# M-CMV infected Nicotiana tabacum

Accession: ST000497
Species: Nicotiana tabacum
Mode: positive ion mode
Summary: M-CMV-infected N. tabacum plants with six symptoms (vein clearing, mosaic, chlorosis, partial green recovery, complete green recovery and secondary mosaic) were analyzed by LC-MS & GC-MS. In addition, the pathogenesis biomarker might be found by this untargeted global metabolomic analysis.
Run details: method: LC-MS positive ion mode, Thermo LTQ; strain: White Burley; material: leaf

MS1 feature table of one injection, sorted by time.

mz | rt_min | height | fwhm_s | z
200.1 | 2.77 | 3.0e7 | 2 | 1
202.0 | 2.77 | 9.6e6 | 2 | 1
398.9 | 2.77 | 5.4e5 | 2 | 1
400.9 | 2.77 | 3.7e5 | 2 | 1
477.9 | 2.77 | 1.5e5 | 2 | 1
222.1 | 2.77 | 1.5e5 | 2 | 1
331.2 | 2.77 | 1.2e5 | 2 | 1
851.9 | 2.77 | 8.1e4 | 2 | -
272.7 | 2.77 | 7.5e4 | 1 | -
508.1 | 2.77 | 7.1e4 | 2 | 1
851.0 | 2.77 | 7.0e4 | 2 | -
224.1 | 2.78 | 7.3e4 | 2 | 1
419.4 | 2.78 | 7.5e4 | 2 | 1
430.4 | 2.80 | 1.0e5 | 3 | 1
169.1 | 2.83 | 1.4e5 | 4 | 1
370.1 | 2.83 | 1.0e5 | 2 | 1
312.2 | 2.84 | 7.0e4 | 2 | -
340.4 | 2.84 | 6.7e4 | 2 | 1
95.6 | 2.85 | 1.1e5 | 6 | -
257.2 | 2.85 | 7.4e4 | 2 | 1
252.1 | 2.85 | 7.0e4 | 2 | 1
420.2 | 2.86 | 1.2e5 | 2 | 1
219.2 | 2.87 | 2.6e5 | 2 | 1
416.3 | 2.87 | 6.5e4 | 2 | 1
288.1 | 2.88 | 8.4e5 | 2 | 1
293.1 | 2.88 | 2.1e5 | 2 | 1
562.9 | 2.88 | 7.1e4 | 2 | 1
388.2 | 2.89 | 1.1e5 | 2 | 1
705.5 | 2.90 | 7.0e4 | 2 | 1
700.1 | 2.91 | 1.3e5 | 2 | 1
312.1 | 2.91 | 1.1e5 | 2 | 1
95.6 | 2.91 | 9.1e4 | 4 | -
217.2 | 2.92 | 3.8e5 | 2 | 1
95.9 | 2.92 | 3.5e5 | 8 | -
445.3 | 2.95 | 8.0e4 | 3 | 1
365.2 | 2.95 | 9.1e4 | 2 | 1
377.3 | 2.96 | 1.8e5 | 2 | 1
214.1 | 2.97 | 7.7e4 | 2 | 1
244.1 | 2.98 | 8.5e6 | 2 | 1
246.1 | 2.98 | 7.5e6 | 2 | 1
488.8 | 2.98 | 2.6e5 | 2 | 1
486.8 | 2.98 | 1.1e5 | 2 | 1
266.1 | 2.98 | 1.0e5 | 2 | 1
490.9 | 2.98 | 1.0e5 | 2 | 1
268.1 | 2.98 | 8.1e4 | 2 | 1
521.9 | 2.98 | 7.4e4 | 2 | 1
431.4 | 2.98 | 7.3e4 | 2 | -
280.1 | 3.00 | 7.6e4 | 14 | 1
387.0 | 3.02 | 9.8e4 | 1 | 1
409.4 | 3.02 | 8.7e4 | 2 | 1
196.1 | 3.03 | 4.9e5 | 2 | -
197.1 | 3.03 | 3.7e5 | 2 | -
198.2 | 3.03 | 1.1e5 | 3 | -
218.1 | 3.03 | 9.6e4 | 2 | -
219.1 | 3.03 | 7.4e4 | 3 | -
432.4 | 3.04 | 8.2e4 | 2 | -
406.1 | 3.05 | 2.2e5 | 2 | 1
411.4 | 3.05 | 1.2e5 | 2 | 1
209.2 | 3.05 | 6.9e4 | 2 | -
267.9 | 3.10 | 1.1e5 | 2 | -
534.5 | 3.10 | 7.5e4 | 2 | 1
201.2 | 3.10 | 1.1e5 | 2 | -
95.7 | 3.12 | 1.8e5 | 13 | -
423.2 | 3.13 | 7.3e4 | 2 | 1
238.3 | 3.15 | 3.4e5 | 2 | 1
537.1 | 3.16 | 1.8e5 | 2 | 1
476.4 | 3.16 | 7.5e4 | 2 | 1
432.2 | 3.17 | 6.4e4 | 2 | 1
193.1 | 3.19 | 8.3e4 | 2 | -
554.1 | 3.19 | 7.4e4 | 2 | 1
304.1 | 3.19 | 6.9e4 | 49 | -
685.7 | 3.19 | 6.5e4 | 2 | -
234.1 | 3.22 | 9.7e6 | 2 | 1
217.2 | 3.22 | 1.5e6 | 2 | 1
455.0 | 3.22 | 6.1e5 | 2 | 1
239.1 | 3.22 | 5.2e5 | 2 | 1
704.3 | 3.22 | 1.8e5 | 2 | 1
139.1 | 3.22 | 6.4e4 | 2 | -
685.7 | 3.24 | 6.3e4 | 2 | 1
188.2 | 3.25 | 2.5e5 | 2 | 1
210.1 | 3.25 | 1.0e5 | 2 | 1
266.1 | 3.27 | 3.1e5 | 2 | 1
271.2 | 3.27 | 6.2e4 | 2 | -
172.1 | 3.27 | 6.8e4 | 3 | -
520.4 | 3.27 | 6.1e4 | 2 | 1
236.1 | 3.30 | 7.3e5 | 2 | 1
241.1 | 3.30 | 7.9e4 | 2 | 1
96.1 | 3.31 | 4.4e5 | 7 | -
374.2 | 3.33 | 8.7e4 | 2 | 1
321.1 | 3.33 | 2.0e5 | 2 | 1
343.3 | 3.33 | 6.6e4 | 2 | 1
302.2 | 3.35 | 9.6e4 | 2 | -
307.3 | 3.35 | 6.2e4 | 3 | 1
704.1 | 3.35 | 1.7e5 | 2 | 1
321.2 | 3.38 | 9.0e4 | 2 | 1
473.5 | 3.38 | 8.4e4 | 2 | 1
298.0 | 3.44 | 6.4e4 | 3 | 1
151.1 | 3.45 | 1.0e6 | 2 | 1
150.1 | 3.46 | 8.6e4 | 3 | -
197.1 | 3.46 | 8.4e4 | 2 | -
487.4 | 3.50 | 7.0e4 | 2 | 1
389.4 | 3.52 | 6.7e5 | 2 | -
390.4 | 3.52 | 3.8e5 | 2 | 1
218.3 | 3.54 | 1.5e6 | 2 | 1
116.0 | 3.56 | 6.8e4 | 21 | -
95.4 | 3.57 | 1.1e5 | 3 | -
199.0 | 3.59 | 4.9e6 | 2 | 1
204.1 | 3.59 | 1.2e6 | 2 | 1
447.1 | 3.59 | 7.1e4 | 3 | -
198.0 | 3.60 | 1.7e7 | 2 | -
181.2 | 3.60 | 5.8e6 | 2 | -
203.1 | 3.60 | 4.5e6 | 2 | -
182.2 | 3.60 | 1.7e6 | 2 | 1
180.2 | 3.60 | 1.4e6 | 2 | -
383.0 | 3.60 | 2.5e5 | 2 | -
384.0 | 3.60 | 1.9e5 | 2 | 1
233.1 | 3.60 | 1.2e5 | 2 | -
382.4 | 3.60 | 1.1e5 | 3 | -
219.1 | 3.60 | 9.1e4 | 3 | -
234.8 | 3.60 | 7.4e4 | 2 | -
379.3 | 3.60 | 6.8e4 | 3 | -
413.4 | 3.60 | 6.7e4 | 2 | -
337.2 | 3.60 | 6.3e4 | 2 | -
262.3 | 3.60 | 5.9e5 | 3 | 1
135.1 | 3.60 | 5.5e5 | 3 | -
179.2 | 3.60 | 2.3e5 | 2 | -
151.1 | 3.60 | 1.9e5 | 5 | -
446.0 | 3.60 | 1.2e5 | 2 | -
197.3 | 3.61 | 3.0e6 | 2 | -
262.4 | 3.61 | 1.0e6 | 3 | 1
202.1 | 3.61 | 2.7e5 | 2 | -
136.2 | 3.61 | 1.4e5 | 5 | -
164.1 | 3.61 | 9.4e4 | 35 | -
445.2 | 3.61 | 6.8e4 | 3 | -
134.2 | 3.62 | 1.0e5 | 3 | -
174.3 | 3.62 | 9.9e4 | 2 | 1
95.5 | 3.63 | 1.1e5 | 9 | -
306.4 | 3.66 | 1.1e5 | 2 | 1
322.2 | 3.66 | 1.0e5 | 2 | 1
96.1 | 3.68 | 5.4e5 | 8 | -
519.3 | 3.68 | 6.5e4 | 2 | 1
93.0 | 3.69 | 8.8e4 | 147 | -
96.7 | 3.70 | 1.7e6 | 148 | 1
522.5 | 3.74 | 2.6e5 | 2 | -
523.4 | 3.74 | 2.4e5 | 2 | 1
371.1 | 3.74 | 1.8e5 | 2 | 1
393.4 | 3.74 | 8.9e4 | 2 | 1
521.7 | 3.75 | 6.6e4 | 2 | -
280.2 | 3.76 | 1.1e5 | 5 | -
316.0 | 3.82 | 1.5e5 | 2 | 1
321.2 | 3.82 | 1.1e5 | 2 | 1
151.1 | 3.82 | 2.2e5 | 2 | -
150.0 | 3.83 | 7.0e5 | 2 | -
182.0 | 3.83 | 1.0e5 | 2 | -
180.1 | 3.84 | 2.8e5 | 3 | -
254.1 | 3.87 | 9.7e4 | 2 | 1
457.2 | 3.90 | 1.9e5 | 2 | 1
479.4 | 3.90 | 8.2e4 | 2 | 1
194.1 | 3.92 | 2.0e5 | 2 | -
206.1 | 3.96 | 2.4e5 | 2 | 1
211.1 | 3.97 | 9.3e4 | 2 | -
195.9 | 3.98 | 1.2e5 | 14 | -
302.3 | 3.99 | 1.1e5 | 2 | -
320.0 | 3.99 | 6.3e4 | 2 | 1
301.3 | 4.00 | 2.1e5 | 2 | -
324.3 | 4.00 | 1.6e5 | 3 | -
300.3 | 4.00 | 1.1e5 | 2 | -
319.1 | 4.00 | 8.8e4 | 2 | -
325.3 | 4.00 | 8.6e4 | 2 | -
626.2 | 4.00 | 7.7e4 | 2 | 1
190.0 | 4.01 | 2.0e5 | 2 | 1
172.2 | 4.01 | 1.9e5 | 2 | -
227.1 | 4.01 | 1.5e5 | 2 | -
195.1 | 4.01 | 1.4e5 | 3 | -
222.0 | 4.01 | 1.3e5 | 2 | 1
173.1 | 4.01 | 1.1e5 | 3 | 1
204.1 | 4.01 | 8.1e4 | 4 | -
459.2 | 4.05 | 6.4e4 | 2 | 1
340.3 | 4.08 | 7.1e4 | 2 | 1
404.4 | 4.08 | 6.2e4 | 3 | 1
374.4 | 4.10 | 7.8e4 | 2 | 1
821.2 | 4.12 | 1.2e5 | 2 | 1
95.6 | 4.14 | 1.5e5 | 5 | -
374.4 | 4.15 | 8.4e4 | 2 | -
278.3 | 4.16 | 7.3e6 | 2 | 1
591.2 | 4.16 | 1.5e5 | 2 | 1
294.0 | 4.18 | 1.8e5 | 2 | 1
348.2 | 4.19 | 1.1e5 | 2 | 1
342.2 | 4.21 | 1.9e5 | 2 | 1
212.0 | 4.23 | 1.3e6 | 2 | 1
195.2 | 4.23 | 2.3e5 | 2 | -
217.2 | 4.23 | 7.5e4 | 2 | -
194.2 | 4.23 | 6.4e4 | 2 | -
211.3 | 4.23 | 1.4e5 | 2 | -
96.0 | 4.27 | 3.9e5 | 4 | -
246.3 | 4.28 | 8.6e5 | 2 | 1
450.3 | 4.28 | 6.2e5 | 2 | 1
455.4 | 4.28 | 4.7e5 | 2 | 1
290.5 | 4.31 | 5.1e5 | 2 | 1
95.5 | 4.31 | 9.8e4 | 11 | -
318.2 | 4.32 | 8.9e4 | 2 | 1
334.4 | 4.33 | 8.0e4 | 2 | 1
359.4 | 4.34 | 1.1e5 | 2 | 1
202.2 | 4.35 | 9.5e4 | 2 | -
807.4 | 4.45 | 1.1e5 | 3 | 1
347.3 | 4.51 | 6.3e4 | 2 | -
403.3 | 4.54 | 1.2e5 | 2 | 1
470.3 | 4.57 | 1.3e6 | 2 | 1
475.3 | 4.57 | 5.0e5 | 2 | 1
453.4 | 4.57 | 6.7e4 | 2 | 1
394.3 | 4.58 | 2.3e5 | 2 | 1
399.3 | 4.58 | 1.3e5 | 2 | 1
293.2 | 4.60 | 1.4e5 | 2 | 1
288.1 | 4.60 | 1.4e5 | 2 | 1
805.4 | 4.61 | 1.1e5 | 2 | 1
226.1 | 4.62 | 8.2e6 | 2 | -
227.0 | 4.62 | 2.4e6 | 2 | 1
209.2 | 4.62 | 9.9e5 | 2 | -
231.1 | 4.62 | 4.3e5 | 2 | -
210.2 | 4.62 | 3.1e5 | 2 | 1
232.1 | 4.62 | 1.5e5 | 2 | 1
208.2 | 4.62 | 6.0e5 | 2 | -
433.8 | 4.62 | 8.7e4 | 2 | 1
207.3 | 4.62 | 8.5e4 | 2 | -
490.2 | 4.64 | 4.1e5 | 2 | 1
390.1 | 4.65 | 1.2e5 | 2 | -
389.1 | 4.65 | 1.1e5 | 2 | -
495.4 | 4.65 | 1.1e5 | 2 | 1
391.2 | 4.65 | 6.7e4 | 2 | 1
388.2 | 4.65 | 6.5e4 | 1 | -
96.0 | 4.66 | 3.4e5 | 11 | -
502.2 | 4.66 | 9.5e4 | 2 | 1
507.5 | 4.66 | 7.2e4 | 2 | 1
331.1 | 4.67 | 2.6e5 | 2 | -
332.1 | 4.67 | 1.4e5 | 2 | 1
315.2 | 4.67 | 1.4e5 | 2 | -
336.4 | 4.67 | 9.6e4 | 2 | -
314.3 | 4.68 | 2.6e5 | 2 | -
268.3 | 4.68 | 8.7e4 | 2 | -
330.4 | 4.68 | 6.4e4 | 2 | -
95.5 | 4.72 | 9.6e4 | 5 | -
507.5 | 4.75 | 1.3e5 | 2 | 1
502.2 | 4.75 | 1.1e5 | 2 | 1
805.5 | 4.76 | 3.6e5 | 2 | 1
199.0 | 4.76 | 1.2e5 | 3 | -
827.5 | 4.76 | 9.6e4 | 2 | 1
216.1 | 4.76 | 8.4e4 | 2 | -
274.4 | 4.77 | 4.3e6 | 2 | 1
340.4 | 4.78 | 7.0e4 | 2 | -
318.4 | 4.78 | 2.2e6 | 2 | 1
362.5 | 4.79 | 4.1e5 | 2 | 1
288.4 | 4.80 | 1.0e5 | 2 | 1
406.5 | 4.80 | 8.0e4 | 2 | 1
214.3 | 4.81 | 7.3e4 | 2 | 1
346.2 | 4.83 | 2.7e6 | 2 | 1
351.3 | 4.83 | 9.1e5 | 2 | 1
230.3 | 4.83 | 6.2e5 | 2 | 1
679.0 | 4.83 | 3.7e5 | 2 | -
293.2 | 4.83 | 1.2e5 | 2 | 1
213.1 | 4.83 | 1.1e5 | 2 | -
311.2 | 4.83 | 1.1e5 | 2 | 1
227.2 | 4.83 | 9.7e4 | 2 | -
701.3 | 4.83 | 6.2e4 | 2 | 1
158.2 | 4.83 | 1.6e5 | 2 | -
244.2 | 4.85 | 4.7e5 | 2 | 1
96.1 | 4.85 | 3.5e5 | 8 | -
266.3 | 4.85 | 1.2e5 | 2 | 1
240.2 | 4.85 | 9.1e4 | 2 | 1
186.3 | 4.85 | 1.4e6 | 2 | 1
288.4 | 4.85 | 6.8e5 | 2 | 1
464.2 | 4.85 | 6.1e4 | 2 | -
228.2 | 4.88 | 2.6e5 | 2 | 1
282.3 | 4.88 | 1.6e5 | 2 | 1
244.3 | 4.89 | 9.6e4 | 2 | -
288.4 | 4.91 | 1.3e6 | 2 | 1
345.4 | 4.92 | 9.7e4 | 2 | -
287.3 | 4.92 | 9.2e4 | 2 | -
244.4 | 4.93 | 1.5e5 | 2 | 1
393.4 | 4.94 | 2.7e5 | 3 | 1
291.3 | 4.94 | 8.7e4 | 2 | 1
348.1 | 4.95 | 1.3e6 | 2 | 1
353.4 | 4.95 | 5.1e5 | 2 | 1
404.2 | 4.95 | 2.9e5 | 2 | 1
683.2 | 4.95 | 1.2e5 | 2 | 1
213.0 | 4.95 | 1.0e5 | 2 | -
371.3 | 4.96 | 1.0e5 | 2 | -
225.3 | 4.96 | 1.7e5 | 2 | 1
302.4 | 4.97 | 1.7e6 | 2 | 1
346.4 | 4.97 | 9.3e5 | 2 | 1
390.5 | 4.97 | 1.7e5 | 2 | 1
96.1 | 4.98 | 3.3e5 | 12 | -
258.4 | 4.98 | 1.9e5 | 2 | 1
183.1 | 5.00 | 7.3e4 | 2 | -
316.4 | 5.01 | 1.1e6 | 2 | 1
272.4 | 5.03 | 7.0e4 | 3 | -
318.4 | 5.03 | 1.8e5 | 2 | 1
361.4 | 5.04 | 2.2e5 | 3 | 1
356.2 | 5.04 | 1.8e5 | 4 | 1
284.5 | 5.05 | 5.9e5 | 2 | 1
374.6 | 5.05 | 5.4e5 | 2 | 1
311.3 | 5.05 | 2.1e5 | 2 | -
418.6 | 5.05 | 1.1e5 | 2 | 1
360.2 | 5.05 | 7.0e4 | 2 | -
333.4 | 5.05 | 6.4e4 | 3 | -
330.5 | 5.05 | 8.2e5 | 2 | 1
483.4 | 5.05 | 9.9e4 | 2 | 1
478.4 | 5.05 | 8.1e4 | 2 | 1
432.2 | 5.06 | 7.7e4 | 3 | 1
437.5 | 5.06 | 6.2e4 | 2 | -
328.3 | 5.07 | 1.1e5 | 2 | 1
631.5 | 5.08 | 3.1e5 | 2 | 1
626.2 | 5.08 | 2.1e5 | 2 | 1
275.3 | 5.08 | 7.4e4 | 2 | 1
344.4 | 5.09 | 9.4e4 | 2 | -
346.4 | 5.09 | 6.2e4 | 2 | -
381.4 | 5.10 | 6.4e4 | 2 | 1
609.6 | 5.10 | 6.4e4 | 3 | 1
343.4 | 5.10 | 7.7e4 | 2 | -
358.5 | 5.11 | 1.7e5 | 2 | -
359.5 | 5.11 | 6.8e4 | 2 | -
402.6 | 5.11 | 6.4e4 | 2 | 1
332.2 | 5.12 | 3.2e5 | 1 | 1
337.3 | 5.12 | 2.3e5 | 2 | 1
440.6 | 5.12 | 8.8e4 | 2 | 1
432.2 | 5.13 | 3.0e6 | 2 | 1
437.4 | 5.13 | 7.7e5 | 2 | 1
851.1 | 5.13 | 3.3e5 | 2 | 1
415.4 | 5.13 | 8.3e4 | 2 | 1
294.2 | 5.13 | 7.0e4 | 2 | -
248.1 | 5.14 | 1.0e5 | 2 | -
303.3 | 5.15 | 1.4e5 | 2 | -
343.3 | 5.15 | 1.3e5 | 2 | 1
673.4 | 5.15 | 6.8e4 | 2 | 1
330.3 | 5.15 | 6.2e4 | 2 | -
645.5 | 5.16 | 7.3e5 | 2 | 1
640.3 | 5.16 | 6.0e5 | 2 | 1
328.2 | 5.18 | 7.2e4 | 2 | -
468.5 | 5.19 | 1.5e5 | 1 | 1
345.4 | 5.19 | 1.2e5 | 2 | -
287.2 | 5.19 | 1.1e5 | 2 | -
305.3 | 5.19 | 8.1e4 | 2 | 1
591.5 | 5.20 | 4.6e5 | 1 | 1
294.2 | 5.20 | 7.0e4 | 2 | -
687.5 | 5.21 | 2.2e5 | 2 | 1
244.1 | 5.21 | 1.3e5 | 3 | 1
370.2 | 5.21 | 8.3e4 | 2 | 1
95.5 | 5.21 | 7.7e4 | 5 | -
682.3 | 5.21 | 7.4e4 | 3 | -
289.3 | 5.22 | 6.3e4 | 3 | 1
659.5 | 5.22 | 6.0e5 | 2 | 1
654.3 | 5.22 | 5.1e5 | 2 | 1
324.5 | 5.24 | 8.4e6 | 2 | 1
323.5 | 5.24 | 1.4e6 | 2 | -
346.4 | 5.24 | 1.2e6 | 2 | 1
647.3 | 5.24 | 5.3e5 | 2 | -
669.5 | 5.24 | 3.4e5 | 2 | 1
646.4 | 5.24 | 3.1e5 | 2 | -
345.5 | 5.24 | 2.7e5 | 3 | -
668.6 | 5.24 | 1.3e5 | 2 | -
330.3 | 5.24 | 7.2e4 | 2 | -
377.2 | 5.24 | 6.9e4 | 2 | -
322.6 | 5.25 | 2.0e5 | 2 | -
296.3 | 5.26 | 1.2e5 | 2 | 1
235.3 | 5.26 | 1.0e5 | 2 | 1
340.2 | 5.27 | 3.1e5 | 2 | 1
701.6 | 5.27 | 1.6e5 | 2 | 1
289.3 | 5.27 | 6.6e4 | 2 | -
671.6 | 5.27 | 6.5e4 | 2 | 1
338.4 | 5.28 | 3.2e5 | 4 | 1
249.2 | 5.28 | 1.3e5 | 2 | 1
359.7 | 5.29 | 7.2e4 | 4 | -
360.4 | 5.30 | 3.2e5 | 2 | 1
365.3 | 5.30 | 1.7e5 | 2 | 1
526.7 | 5.30 | 1.5e5 | 2 | 1
255.4 | 5.31 | 3.2e5 | 1 | 1
277.4 | 5.32 | 8.8e4 | 2 | -
279.2 | 5.32 | 3.6e6 | 3 | 1
301.2 | 5.32 | 7.9e5 | 3 | 1
579.0 | 5.32 | 6.1e5 | 3 | 1
578.4 | 5.32 | 2.0e5 | 1 | -
573.8 | 5.32 | 1.6e5 | 2 | 1
509.5 | 5.32 | 1.5e5 | 3 | 1
504.2 | 5.32 | 1.1e5 | 2 | 1
296.0 | 5.32 | 8.1e4 | 3 | -
293.2 | 5.33 | 6.4e4 | 3 | -
271.3 | 5.34 | 1.6e5 | 2 | -
289.3 | 5.34 | 1.6e5 | 2 | -
554.7 | 5.35 | 2.7e5 | 2 | 1
205.1 | 5.35 | 8.0e4 | 5 | -
86.8 | 5.35 | 2.2e5 | 49 | -
96.2 | 5.35 | 1.9e5 | 4 | -
399.4 | 5.35 | 1.1e5 | 1 | 1
699.6 | 5.39 | 7.1e5 | 1 | 1
310.3 | 5.39 | 6.5e4 | 2 | -
694.2 | 5.40 | 3.9e5 | 2 | 1
965.9 | 5.40 | 1.7e5 | 7 | 1
582.8 | 5.40 | 1.6e5 | 2 | 1
295.3 | 5.40 | 1.4e5 | 2 | -
329.4 | 5.41 | 1.1e6 | 2 | 1
635.2 | 5.41 | 4.4e5 | 1 | 1
